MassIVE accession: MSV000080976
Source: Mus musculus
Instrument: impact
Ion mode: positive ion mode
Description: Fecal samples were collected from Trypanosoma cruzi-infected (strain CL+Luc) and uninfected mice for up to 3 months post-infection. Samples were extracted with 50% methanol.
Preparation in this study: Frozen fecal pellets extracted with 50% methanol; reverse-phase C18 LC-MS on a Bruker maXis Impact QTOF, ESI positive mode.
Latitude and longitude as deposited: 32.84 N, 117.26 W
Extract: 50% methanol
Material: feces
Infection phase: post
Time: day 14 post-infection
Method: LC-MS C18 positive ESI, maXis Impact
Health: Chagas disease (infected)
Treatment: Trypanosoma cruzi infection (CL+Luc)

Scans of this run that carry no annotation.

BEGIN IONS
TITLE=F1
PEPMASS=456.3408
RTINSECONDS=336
456.3341 100
379.2503 8
361.2382 7
351.2534 5
278.2238 7
277.2197 28
259.2092 6
149.1363 5
147.1207 6
144.1059 13
135.1204 14
133.1054 5
121.1051 12
85.0329 36
END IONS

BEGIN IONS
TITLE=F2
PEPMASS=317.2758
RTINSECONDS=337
245.2297 37
163.1514 36
149.1353 38
147.1205 51
137.0645 41
135.1210 57
133.1047 67
121.1050 62
109.1053 80
107.0898 60
97.1055 60
95.0900 100
83.0901 39
81.0743 54
END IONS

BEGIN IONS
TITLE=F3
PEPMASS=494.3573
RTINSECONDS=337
492.3382 14
435.2810 13
334.2515 28
333.2440 100
305.2489 17
189.1293 10
165.0952 12
159.1213 10
151.0772 8
149.1357 9
149.0997 23
123.0477 77
95.0880 8
85.0333 41
END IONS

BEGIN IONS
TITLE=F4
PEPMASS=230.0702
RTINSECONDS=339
230.0666 100
215.0419 8
203.0375 7
202.0354 100
197.0878 11
196.0792 6
184.0784 7
184.0246 6
174.0414 18
170.0637 8
169.0549 38
158.0636 39
156.0851 9
130.0326 12
END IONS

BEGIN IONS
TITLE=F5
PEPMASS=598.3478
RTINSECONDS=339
462.2680 11
356.2682 3
355.2656 11
337.2555 7
319.2433 3
303.1739 4
209.0669 8
208.0638 70
191.0561 7
190.0530 49
180.1055 16
163.0617 13
162.0587 100
146.0639 20
END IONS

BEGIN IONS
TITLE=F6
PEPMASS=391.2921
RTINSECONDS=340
373.2758 36
356.2677 28
355.2654 100
337.2547 35
327.2713 59
309.2606 58
215.1829 54
201.1666 34
199.1521 28
161.1358 46
159.1200 39
147.1207 47
145.1051 27
133.1045 31
END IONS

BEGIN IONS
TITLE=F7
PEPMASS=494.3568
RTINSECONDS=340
436.2781 8
435.2762 23
351.2539 4
334.2478 26
333.2445 100
315.2339 3
306.2553 4
305.2499 20
163.0779 4
149.0631 4
144.1059 14
124.0514 7
123.0477 80
85.0333 41
END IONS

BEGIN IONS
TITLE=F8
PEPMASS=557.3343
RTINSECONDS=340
557.3276 100
431.2436 5
427.3233 9
409.3125 5
336.2271 6
335.2239 30
274.1134 6
164.0395 7
144.1050 11
131.0740 5
130.0899 12
122.0312 7
121.1058 6
85.0332 14
END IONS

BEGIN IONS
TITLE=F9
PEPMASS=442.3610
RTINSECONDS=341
442.3549 100
263.2396 3
245.2306 2
144.1057 12
135.1204 2
123.1210 2
121.1050 2
109.1054 3
97.1052 2
95.0903 4
86.0364 2
85.0331 48
83.0902 2
81.0750 2
END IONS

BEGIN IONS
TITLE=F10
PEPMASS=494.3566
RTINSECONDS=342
436.2805 8
435.2769 22
334.2480 26
333.2450 100
306.2539 6
305.2502 23
165.0942 5
163.0794 6
149.0633 5
144.1059 14
137.0638 4
124.0510 7
123.0480 89
85.0332 49
END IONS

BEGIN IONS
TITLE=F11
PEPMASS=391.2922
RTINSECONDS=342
373.2754 24
356.2681 29
355.2657 100
337.2556 22
213.1666 19
199.1514 24
173.1361 15
161.1359 29
159.1206 69
147.1207 24
145.1049 21
135.1209 21
133.1053 35
105.0735 20
END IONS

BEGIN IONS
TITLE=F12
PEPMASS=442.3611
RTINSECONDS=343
263.2384 5
245.2285 5
149.1366 4
144.1052 20
135.1211 5
133.1047 4
121.1051 5
109.1056 5
97.1053 5
95.0894 6
86.0363 5
85.0330 100
83.0896 6
81.0742 4
END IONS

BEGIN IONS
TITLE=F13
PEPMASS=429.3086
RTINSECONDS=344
413.3083 29
412.3309 29
411.3278 100
255.2147 23
227.1823 23
213.1677 45
161.1358 26
159.1207 34
147.1206 24
145.1044 34
133.1058 22
109.1056 23
107.0905 23
95.0898 25
END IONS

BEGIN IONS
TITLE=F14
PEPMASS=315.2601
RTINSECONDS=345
279.2329 24
261.2245 29
161.1365 32
147.1208 37
135.1205 40
133.1051 26
123.1203 29
121.1049 49
119.0891 24
109.1053 74
107.0894 39
95.0897 100
93.0743 37
81.0750 74
END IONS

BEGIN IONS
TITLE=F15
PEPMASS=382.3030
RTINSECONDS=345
267.1613 8
255.1600 16
203.1827 12
153.1308 16
147.1215 16
144.1056 39
135.1209 10
123.1201 37
121.1051 8
110.1080 8
109.1051 29
95.0902 7
85.0333 100
69.0752 8
END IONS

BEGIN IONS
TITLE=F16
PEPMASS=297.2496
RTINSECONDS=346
279.2339 22
261.2254 19
135.1206 37
133.1047 19
121.1048 39
119.0895 21
109.1049 49
107.0898 32
105.0741 24
95.0900 100
93.0743 39
83.0908 20
81.0749 71
79.0590 29
END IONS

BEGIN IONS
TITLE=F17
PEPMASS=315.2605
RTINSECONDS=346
279.2343 25
261.2238 26
161.1362 27
147.1208 26
135.1207 45
133.1046 27
123.1203 29
121.1050 51
119.0892 26
109.1048 80
107.0896 41
95.0898 100
93.0743 40
81.0747 73
END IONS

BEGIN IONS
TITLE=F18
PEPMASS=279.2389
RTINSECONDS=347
235.0026 31
147.1210 30
135.1208 37
133.1051 30
131.0897 35
121.1046 38
109.1049 51
107.0892 47
105.0737 39
95.0900 100
93.0752 46
91.0585 33
81.0744 65
79.0587 28
END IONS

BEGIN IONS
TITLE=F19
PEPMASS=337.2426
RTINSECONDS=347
335.2202 100
321.2604 61
213.1659 30
133.1014 34
121.1025 35
119.0904 31
107.0883 44
95.0911 28
END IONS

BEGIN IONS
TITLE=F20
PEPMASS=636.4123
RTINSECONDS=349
565.3837 6
564.3807 24
563.3773 100
END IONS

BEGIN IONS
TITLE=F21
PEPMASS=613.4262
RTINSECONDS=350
480.2793 3
462.2680 8
373.2701 3
356.2758 4
355.2657 9
337.2550 5
309.2574 8
189.1126 5
175.1387 3
165.0953 3
132.0777 10
131.0739 100
117.0954 10
103.0799 23
END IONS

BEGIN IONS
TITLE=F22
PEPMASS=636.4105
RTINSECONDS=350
636.4025 100
565.3821 2
564.3801 16
563.3775 64
505.3352 2
373.2747 2
355.2659 3
309.2632 2
131.0750 2
END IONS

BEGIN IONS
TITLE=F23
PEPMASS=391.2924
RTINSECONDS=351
356.2684 15
355.2654 53
337.2550 24
310.2631 25
309.2601 100
215.1825 22
213.1664 18
201.1668 18
199.1508 23
161.1362 13
159.1204 15
149.1360 23
147.1205 17
145.1050 63
END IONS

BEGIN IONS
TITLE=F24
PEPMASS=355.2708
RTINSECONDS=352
310.2627 16
309.2600 100
215.1825 19
213.1669 23
201.1660 21
199.1512 20
161.1361 33
159.1201 20
149.1359 46
147.1197 31
145.1053 97
135.1215 22
109.1055 19
95.0897 17
END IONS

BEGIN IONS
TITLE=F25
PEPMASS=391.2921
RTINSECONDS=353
356.2692 14
355.2641 54
337.2541 24
310.2635 25
309.2601 100
215.1822 23
213.1669 21
201.1667 19
199.1513 25
159.1204 20
149.1363 31
147.1205 19
145.1050 68
133.1050 15
END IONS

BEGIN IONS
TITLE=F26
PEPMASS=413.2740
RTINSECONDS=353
413.2681 100
411.2508 42
395.3647 18
395.2934 15
378.3393 39
253.1953 17
252.1910 17
221.1333 12
161.1378 15
159.1206 25
147.1208 18
145.1059 19
135.1200 12
95.0908 13
END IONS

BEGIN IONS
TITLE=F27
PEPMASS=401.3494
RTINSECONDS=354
383.3333 100
215.1834 41
201.1671 34
189.1661 30
187.1509 32
175.1506 34
161.1370 59
149.1362 35
147.1205 51
135.1217 55
133.1048 36
127.1151 37
121.1062 33
119.0897 33
END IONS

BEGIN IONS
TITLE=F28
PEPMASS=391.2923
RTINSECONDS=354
355.2645 56
353.2514 24
325.2545 84
309.2607 79
307.2452 24
215.1827 38
213.1667 39
201.1666 25
199.1518 43
161.1363 36
159.1204 35
149.1364 27
147.1205 100
145.1049 79
END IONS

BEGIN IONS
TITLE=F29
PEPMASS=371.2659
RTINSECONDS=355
355.2667 34
353.2496 21
325.2544 69
213.1639 37
201.1674 25
199.1523 43
193.0520 39
161.1360 29
159.1185 26
147.1207 100
145.1049 65
133.1045 26
119.0899 30
105.0757 22
END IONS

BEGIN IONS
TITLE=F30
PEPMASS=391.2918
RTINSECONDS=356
355.2659 51
337.2551 25
325.2546 65
309.2606 92
307.2455 25
215.1828 33
213.1667 40
199.1510 46
161.1362 37
159.1200 35
147.1208 100
145.1051 94
133.1049 35
107.0900 26
END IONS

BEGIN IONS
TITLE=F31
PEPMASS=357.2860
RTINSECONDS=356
357.2823 58
355.2636 85
310.0992 51
309.2580 53
247.1750 56
216.1975 87
213.1691 50
173.1345 50
159.1200 74
147.1214 81
145.1053 100
119.0893 70
109.1063 51
107.0913 67
END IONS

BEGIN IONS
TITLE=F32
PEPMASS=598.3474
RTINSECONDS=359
462.2689 7
356.2698 24
355.2662 85
337.2545 7
247.1722 4
245.1568 5
209.0672 10
208.0640 100
191.0565 9
190.0537 69
163.0616 11
162.0589 93
147.0673 5
146.0641 37
END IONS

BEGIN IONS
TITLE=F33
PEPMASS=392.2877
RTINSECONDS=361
392.2831 28
333.2095 18
309.2608 7
203.1832 8
183.0684 17
147.1214 9
144.1045 12
133.0682 11
126.0257 7
119.0903 13
105.0740 11
95.0896 8
91.0586 9
85.0333 100
END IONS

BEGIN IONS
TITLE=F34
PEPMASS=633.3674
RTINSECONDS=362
633.3597 100
563.3783 4
456.3144 3
411.2547 6
274.1148 6
183.0695 3
164.0407 4
145.1069 4
144.1055 10
131.0894 5
130.0900 12
122.0310 5
119.0903 4
85.0334 15
END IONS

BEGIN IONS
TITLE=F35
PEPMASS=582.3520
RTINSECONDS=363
356.2696 3
355.2666 9
337.2560 3
208.0632 3
193.0736 8
192.0694 62
190.0530 3
175.0619 7
174.0585 56
162.0593 5
159.1212 2
147.0670 11
146.0640 100
128.0529 3
END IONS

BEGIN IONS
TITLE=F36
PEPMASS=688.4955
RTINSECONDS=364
671.4605 3
621.4177 8
305.1978 3
247.1560 8
233.1776 3
189.1154 10
175.1363 7
132.0772 8
131.0740 100
117.0947 10
103.0796 12
END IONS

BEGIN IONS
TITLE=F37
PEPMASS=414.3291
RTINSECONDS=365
395.2953 34
211.2091 46
161.1351 24
159.1202 46
149.1371 24
147.1215 35
145.1048 32
144.1052 24
135.1205 33
123.1205 33
119.0898 42
109.1064 60
97.1045 25
95.0900 100
END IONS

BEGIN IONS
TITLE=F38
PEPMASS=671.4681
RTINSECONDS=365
668.4759 3
247.1569 2
189.1169 9
175.1367 4
132.0762 6
131.0745 100
117.0953 14
103.0796 18
85.0699 2
END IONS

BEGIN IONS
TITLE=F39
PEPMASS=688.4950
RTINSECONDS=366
621.4209 9
247.1563 5
233.1778 3
189.1153 11
175.1362 8
132.0774 7
131.0738 100
117.0947 9
103.0793 15
END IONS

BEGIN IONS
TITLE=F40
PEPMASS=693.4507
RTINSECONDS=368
691.4373 5
623.4269 9
622.4238 34
621.4191 100
579.2939 5
357.2834 7
180.1084 6
132.0776 5
131.0731 26
END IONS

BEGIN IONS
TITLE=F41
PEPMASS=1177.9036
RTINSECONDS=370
786.5978 8
785.5942 14
767.5831 3
393.3023 2
376.2951 5
375.2919 19
359.2877 3
358.2846 25
357.2814 100
339.2708 5
END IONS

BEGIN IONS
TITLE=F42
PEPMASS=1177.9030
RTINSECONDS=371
786.5969 6
785.5933 10
393.3018 2
376.2946 4
375.2914 17
373.2763 4
359.2866 3
358.2845 25
357.2809 100
355.2664 2
339.2700 5
END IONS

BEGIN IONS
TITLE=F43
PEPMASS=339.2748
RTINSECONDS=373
337.2552 26
321.2613 100
200.2041 55
199.1512 21
186.2270 48
185.1369 19
161.1363 22
159.1192 20
157.1034 21
149.0991 25
147.1200 20
133.1058 32
121.1062 26
119.0893 21
END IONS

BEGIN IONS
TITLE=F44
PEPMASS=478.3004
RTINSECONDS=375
431.2460 3
308.2927 3
307.2849 27
306.2817 100
191.1093 4
189.1315 11
184.0785 4
175.1148 4
165.0941 4
161.1343 4
151.0795 7
149.0999 14
135.1210 4
121.1033 4
END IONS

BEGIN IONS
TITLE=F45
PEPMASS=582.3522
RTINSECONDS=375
357.2723 2
356.2687 20
355.2653 73
337.2551 4
245.1571 5
193.0715 11
192.0688 94
175.0617 7
174.0585 65
159.1199 2
147.0670 10
146.0636 100
128.0536 2
END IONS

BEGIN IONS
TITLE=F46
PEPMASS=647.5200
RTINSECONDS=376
315.2565 4
298.2482 6
297.2451 28
280.2384 23
279.2345 100
262.2303 4
261.2243 19
243.2133 4
179.1471 3
161.1363 5
147.1200 5
123.1210 4
109.1057 6
95.0891 6
END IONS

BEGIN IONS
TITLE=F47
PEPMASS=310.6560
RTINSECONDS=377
284.0462 17
266.0354 100
248.0249 56
240.0577 23
238.0416 43
230.0148 15
222.0468 23
220.0308 36
202.0196 22
186.0259 13
159.1204 13
145.1047 15
133.1045 15
123.0478 25
END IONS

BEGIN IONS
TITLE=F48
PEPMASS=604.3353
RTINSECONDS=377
431.2823 5
421.0720 3
414.2704 9
413.2679 37
357.2744 3
356.2688 6
355.2659 12
266.0359 3
215.0537 13
214.0499 100
193.0719 4
192.0677 13
174.0578 6
146.0625 6
END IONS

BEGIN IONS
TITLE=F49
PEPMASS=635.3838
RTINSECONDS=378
635.3777 100
633.3624 10
620.2887 12
548.8631 6
548.3500 7
458.3329 9
427.1976 8
413.2752 8
409.1846 11
355.2677 10
222.1598 8
144.1044 8
130.0910 22
85.0316 9
END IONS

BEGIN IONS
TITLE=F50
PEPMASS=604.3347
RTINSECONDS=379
604.3261 94
601.3711 3
431.2760 7
414.2701 10
413.2679 47
356.2672 4
355.2635 6
215.0529 11
214.0506 100
193.0716 4
192.0691 8
174.0571 5
147.0662 4
146.0619 6
END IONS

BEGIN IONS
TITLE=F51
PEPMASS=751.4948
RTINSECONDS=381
681.4688 8
680.4652 37
679.4634 100
132.0779 14
131.0748 35
END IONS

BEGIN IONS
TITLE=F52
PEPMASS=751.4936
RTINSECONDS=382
751.4827 100
680.4659 2
679.4603 7
132.0781 1
131.0740 3
END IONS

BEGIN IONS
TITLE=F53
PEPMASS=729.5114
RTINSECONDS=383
233.1799 2
189.1146 7
175.1360 8
132.0781 6
131.0740 100
117.0950 13
115.0782 3
103.0795 18
END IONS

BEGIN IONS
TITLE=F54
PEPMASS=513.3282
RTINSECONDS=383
511.3030 100
510.3174 7
495.3061 9
494.2934 4
493.2912 25
414.2368 6
413.2330 18
411.2524 4
329.1739 5
187.1472 4
165.0941 5
151.0766 5
133.1002 5
131.0716 5
END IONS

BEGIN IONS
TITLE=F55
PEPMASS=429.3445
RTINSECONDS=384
412.3311 42
411.3276 100
255.2130 20
227.1829 15
213.1672 20
199.1519 16
161.1367 17
159.1223 24
147.1190 17
145.1055 26
133.1067 20
119.0911 15
109.1046 16
95.0903 16
END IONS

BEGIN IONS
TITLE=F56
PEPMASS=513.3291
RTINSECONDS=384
511.3040 100
495.3156 5
494.2888 9
493.2891 18
217.1969 5
217.1238 5
165.0939 8
151.0779 5
149.1008 5
145.1025 7
135.1234 5
107.0898 7
END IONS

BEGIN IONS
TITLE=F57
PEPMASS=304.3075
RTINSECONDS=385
213.2441 11
212.2404 100
92.0617 9
91.0586 86
END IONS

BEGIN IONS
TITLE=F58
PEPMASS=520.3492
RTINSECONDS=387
502.3305 4
337.2756 3
258.1124 3
185.0798 6
184.0767 100
125.0036 7
104.1111 23
86.1011 5
END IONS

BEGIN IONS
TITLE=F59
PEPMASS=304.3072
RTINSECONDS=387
213.2439 10
212.2407 100
92.0624 4
91.0586 81
END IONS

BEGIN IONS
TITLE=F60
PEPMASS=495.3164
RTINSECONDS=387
495.3099 100
477.2982 3
412.2530 3
411.2504 11
356.1920 2
355.1903 4
328.1956 2
327.1951 10
191.1075 2
184.0784 2
179.0750 2
165.0955 4
137.1369 2
109.1047 2
END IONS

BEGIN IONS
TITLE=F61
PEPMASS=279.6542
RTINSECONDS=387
235.0008 21
228.9808 16
216.9825 27
210.9709 15
198.9717 41
184.0756 100
180.9606 29
162.9505 20
154.9467 15
131.0051 24
125.0042 25
112.9957 22
104.1112 65
86.1020 23
END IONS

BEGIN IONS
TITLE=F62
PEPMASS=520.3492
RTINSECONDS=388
502.3299 4
337.2750 3
258.1133 3
185.0794 7
184.0765 100
125.0035 7
104.1111 25
86.1013 6
END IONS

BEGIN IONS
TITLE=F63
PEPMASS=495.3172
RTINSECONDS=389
477.2971 22
412.2592 43
411.2515 100
355.1883 26
327.1956 69
258.1200 32
222.1309 38
205.1236 14
203.1101 16
188.1458 24
184.0763 22
179.0726 42
165.0928 45
109.1037 14
END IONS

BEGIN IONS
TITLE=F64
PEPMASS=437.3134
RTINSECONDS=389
231.1424 16
217.1252 29
205.1265 30
203.1085 17
166.0982 26
165.0945 100
159.1192 22
149.1352 23
147.1203 49
145.1043 33
133.1050 21
121.1048 24
105.0740 19
93.0742 18
END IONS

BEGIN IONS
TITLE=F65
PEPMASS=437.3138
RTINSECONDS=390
231.1457 23
217.1255 16
205.1267 22
177.0959 17
165.0947 100
161.1372 15
159.1217 13
149.1371 27
147.1221 31
145.1055 18
121.1042 17
119.0905 13
105.0746 12
93.0742 18
END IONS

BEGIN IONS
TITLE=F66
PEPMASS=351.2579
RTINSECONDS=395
349.2329 100
333.1793 26
325.2108 26
311.1988 25
197.0475 34
196.0652 20
179.0365 25
154.0540 20
151.0426 20
150.0582 27
121.0316 28
END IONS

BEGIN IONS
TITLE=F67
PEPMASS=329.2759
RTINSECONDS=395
279.2346 56
261.2242 45
161.1354 30
149.1363 27
147.1213 26
135.1220 41
123.1235 31
121.1053 48
119.0895 27
109.1051 74
107.0896 34
95.0898 100
93.0742 36
81.0750 65
END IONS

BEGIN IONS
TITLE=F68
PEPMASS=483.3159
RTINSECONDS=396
481.2961 7
480.2864 4
446.7880 4
446.2850 13
317.2415 3
309.3008 25
308.2969 100
201.1650 4
175.1140 3
131.0757 4
126.0269 5
123.1176 3
119.0913 4
109.1062 4
END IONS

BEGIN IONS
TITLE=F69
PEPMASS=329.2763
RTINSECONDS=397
279.2341 29
261.2241 35
161.1366 29
147.1196 24
145.1045 25
135.1207 46
133.1049 32
123.1209 33
121.1047 45
109.1056 79
107.0895 42
95.0898 100
93.0739 35
81.0749 73
END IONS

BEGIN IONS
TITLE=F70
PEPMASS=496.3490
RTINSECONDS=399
478.3293 4
313.2752 4
258.1131 3
185.0798 6
184.0767 100
125.0038 6
104.1111 21
86.1004 4
END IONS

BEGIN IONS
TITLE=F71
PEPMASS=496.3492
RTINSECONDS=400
496.3419 19
478.3314 5
313.2755 5
258.1123 3
185.0802 7
184.0769 100
125.0039 6
104.1114 25
86.1013 5
END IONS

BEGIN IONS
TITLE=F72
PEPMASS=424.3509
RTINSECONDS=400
424.3446 100
353.1992 9
335.1880 9
189.1672 9
165.0951 9
161.1352 8
151.0794 27
144.1068 24
135.1209 11
122.0320 7
109.1065 8
105.0734 9
95.0902 16
85.0331 70
END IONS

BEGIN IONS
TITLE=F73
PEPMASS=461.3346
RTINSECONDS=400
312.3296 19
213.1669 14
191.1100 35
189.1306 17
165.0945 20
151.0794 100
149.1381 17
149.1003 37
147.1199 20
135.1204 24
133.1043 17
132.1063 19
95.0889 15
93.0750 15
END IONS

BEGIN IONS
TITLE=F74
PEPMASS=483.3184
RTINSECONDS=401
481.2960 100
441.3436 29
423.3229 24
333.2431 25
313.2745 27
308.2991 61
213.1723 27
205.1245 31
165.0966 38
133.1055 34
115.0802 23
95.0908 24
END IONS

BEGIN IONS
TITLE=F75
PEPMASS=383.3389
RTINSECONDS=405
365.3231 54
161.1354 37
159.1204 88
157.1051 100
149.1375 31
147.1196 45
145.1050 82
135.1211 38
133.1058 50
131.0887 31
121.1060 32
105.0741 31
95.0903 30
81.0742 41
END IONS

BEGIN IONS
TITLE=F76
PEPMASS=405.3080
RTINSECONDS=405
369.2802 18
355.2660 48
337.2549 25
310.2640 25
309.2605 100
227.1822 13
215.1833 20
213.1667 18
201.1678 15
199.1507 18
159.1206 19
149.1358 24
147.1200 14
145.1047 42
END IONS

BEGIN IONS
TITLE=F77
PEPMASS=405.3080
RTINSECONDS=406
369.2830 18
355.2647 52
337.2555 28
310.2628 25
309.2607 100
215.1826 29
213.1664 21
201.1660 21
199.1522 26
159.1206 22
149.1364 27
147.1207 21
145.1048 63
107.0891 16
END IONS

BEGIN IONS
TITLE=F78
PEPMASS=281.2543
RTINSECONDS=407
161.1372 36
149.1361 50
147.1208 46
135.1206 52
133.1052 72
123.1208 37
121.1046 49
119.0890 41
109.1055 72
107.0896 42
97.1049 45
95.0901 100
83.0902 49
81.0748 83
END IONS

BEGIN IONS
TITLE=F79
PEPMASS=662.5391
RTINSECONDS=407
329.2711 6
311.2614 4
298.2500 5
297.2453 27
280.2367 21
279.2343 100
261.2245 24
243.2134 7
161.1364 4
147.1206 4
137.1369 5
123.1218 6
109.1050 6
95.0900 5
END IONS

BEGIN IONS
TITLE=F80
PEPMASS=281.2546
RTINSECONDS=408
147.1204 34
135.1202 32
133.1056 48
121.1057 37
119.0892 34
109.1052 56
107.0891 38
105.0744 28
97.1056 34
95.0899 100
93.0743 38
91.0589 27
83.0900 50
81.0746 74
END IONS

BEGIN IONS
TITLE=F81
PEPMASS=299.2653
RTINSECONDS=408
149.1363 37
147.1202 38
135.1206 44
133.1049 50
121.1053 50
119.0898 37
109.1050 76
107.0897 46
105.0747 34
97.1055 41
95.0898 100
93.0745 40
83.0904 50
81.0747 69
END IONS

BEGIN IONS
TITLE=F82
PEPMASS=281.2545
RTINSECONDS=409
147.1210 43
135.1199 34
133.1037 42
121.1053 37
119.0893 38
109.1049 85
107.0888 44
105.0736 33
97.1056 41
95.0895 100
93.0745 49
83.0900 44
81.0746 96
79.0583 35
END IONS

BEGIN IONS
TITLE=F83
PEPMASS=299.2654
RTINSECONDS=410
149.1366 30
147.1208 42
135.1207 36
133.1047 50
121.1049 54
119.0896 30
109.1057 80
107.0894 38
105.0736 27
97.1056 37
95.0902 100
93.0740 43
83.0904 39
81.0748 62
END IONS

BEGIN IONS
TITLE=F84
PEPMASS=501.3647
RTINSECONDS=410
499.3772 100
499.2991 17
498.3676 24
469.3661 6
445.2788 8
415.3254 6
337.2742 11
284.1299 6
208.1017 7
203.1109 5
187.0447 5
131.0731 18
119.0921 5
END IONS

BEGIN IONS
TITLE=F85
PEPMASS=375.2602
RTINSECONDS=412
205.1263 6
203.1134 4
193.1632 3
192.1143 2
191.1098 24
189.0939 5
177.0935 10
165.0939 3
163.0796 3
152.0831 12
151.0789 100
150.0713 3
123.0839 3
95.0894 4
END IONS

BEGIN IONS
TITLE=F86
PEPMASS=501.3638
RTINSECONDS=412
501.3575 100
499.3761 18
498.3641 4
498.2835 1
458.2694 1
449.2707 1
419.2288 1
338.2646 1
321.1383 2
284.1301 1
145.1064 1
131.0716 1
86.1012 1
END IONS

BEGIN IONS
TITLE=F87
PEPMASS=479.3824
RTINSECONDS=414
425.3426 14
240.1012 8
231.1398 20
205.1248 26
191.1100 10
184.0769 17
177.0936 11
166.0975 13
165.0946 100
149.0989 10
137.1366 11
123.1207 10
104.1101 12
95.0887 11
END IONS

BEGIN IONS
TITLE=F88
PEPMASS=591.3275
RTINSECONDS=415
467.2388 9
466.2338 28
304.1732 3
303.1720 18
302.1596 20
301.1569 100
299.1409 6
181.1083 4
180.1050 35
124.0794 3
END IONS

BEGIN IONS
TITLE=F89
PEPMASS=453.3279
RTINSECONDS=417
205.1280 20
191.1098 12
177.0909 17
165.0948 100
161.1393 13
159.1194 14
137.0640 36
135.1203 30
133.1071 12
121.1064 16
119.0906 13
115.0392 44
109.1065 23
95.0911 16
END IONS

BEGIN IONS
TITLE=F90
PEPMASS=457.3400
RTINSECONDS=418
455.2766 16
454.3134 12
205.1256 28
191.1099 22
165.0944 100
151.0792 34
149.0991 15
147.1217 18
135.1197 19
123.1209 10
109.1058 12
107.0914 11
95.0909 15
93.0731 12
END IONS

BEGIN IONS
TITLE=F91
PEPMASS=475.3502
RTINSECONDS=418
243.1409 9
231.1415 15
205.1252 24
203.1090 11
191.1107 11
189.0948 6
177.0948 11
166.0985 9
165.0947 100
147.1203 9
135.1213 15
121.1036 7
109.1051 9
107.0900 8
END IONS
